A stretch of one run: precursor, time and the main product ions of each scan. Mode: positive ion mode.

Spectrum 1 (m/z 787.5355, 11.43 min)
103.076, 2
123.092, 15
124.088, 100
125.085, 14
126.081, 2
127.086, 2
143.108, 2
255.231, 10
256.237, 2
439.204, 2
495.266, 5
496.267, 3
551.327, 5
552.334, 2
607.395, 2
663.454, 10
664.458, 4
787.538, 2

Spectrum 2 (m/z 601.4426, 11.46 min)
207.102, 3
480.401, 3
557.455, 10
558.476, 4
568.446, 3
583.432, 5
598.474, 4
599.475, 12
601.444, 100

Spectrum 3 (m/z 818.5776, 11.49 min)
117.091, 11
152.085, 8
153.103, 8
154.099, 6
158.127, 8
201.126, 6
219.159, 8
373.235, 8
389.245, 7
547.374, 7
563.370, 8
621.413, 6
651.419, 7
723.482, 8
749.512, 11
750.514, 6
815.056, 6
818.586, 100

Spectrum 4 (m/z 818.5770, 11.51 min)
153.099, 18
154.100, 46
155.076, 17
155.117, 21
191.123, 16
473.311, 19
505.334, 22
621.417, 29
663.428, 16
665.429, 18
685.427, 17
723.477, 23
749.514, 47
750.521, 22
781.529, 15
795.547, 19
815.585, 16
818.579, 100

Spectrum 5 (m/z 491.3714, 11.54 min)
489.414, 6
491.372, 100

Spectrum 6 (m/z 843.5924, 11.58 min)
179.132, 5
180.118, 7
307.262, 5
308.266, 5
309.270, 6
311.296, 6
447.297, 6
563.370, 7
679.463, 6
775.533, 10
781.529, 5
839.575, 6
839.643, 15
840.617, 6
840.654, 9
841.575, 14
841.834, 7
843.599, 100

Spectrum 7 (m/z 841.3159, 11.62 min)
117.092, 26
133.085, 18
175.133, 19
176.119, 22
233.181, 23
237.153, 19
307.263, 100
533.850, 20
607.398, 20
621.413, 31
665.448, 22
685.451, 18
723.490, 18
775.528, 19
838.638, 62
839.579, 22
839.641, 60
841.319, 43

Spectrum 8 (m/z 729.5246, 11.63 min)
685.436, 100
686.438, 76
687.440, 17
688.443, 5
703.441, 1
726.459, 1
729.524, 3

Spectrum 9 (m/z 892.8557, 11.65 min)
117.092, 58
161.119, 44
175.134, 41
389.249, 38
549.361, 37
607.401, 43
621.419, 44
651.428, 36
709.467, 36
723.491, 52
767.510, 60
781.526, 50
825.550, 39
883.595, 43
889.870, 39
890.862, 49
891.111, 100
892.858, 97

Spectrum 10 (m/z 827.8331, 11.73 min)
117.091, 36
161.117, 17
165.112, 52
166.097, 100
167.097, 25
175.133, 25
447.292, 26
505.333, 28
525.352, 15
563.370, 20
607.403, 23
621.420, 21
665.443, 27
666.450, 22
679.461, 22
709.478, 19
723.489, 31
767.517, 16

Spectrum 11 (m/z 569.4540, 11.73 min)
567.430, 8
569.455, 100

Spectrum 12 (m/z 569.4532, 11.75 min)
541.462, 5
567.439, 7
569.456, 100

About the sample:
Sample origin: Cyanobacteria
Mass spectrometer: maXis
Study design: A library of fractions from cyanobacterial collections was profiled by LC-MS/MS for natural product discovery on plates 32, 33 and 34. Runs are fractions of different collections plus solvent blanks; no experimental groups are compared.
Study: Cyanobacteria Plate 32 33 34
Keywords: cyanobacterial extracts
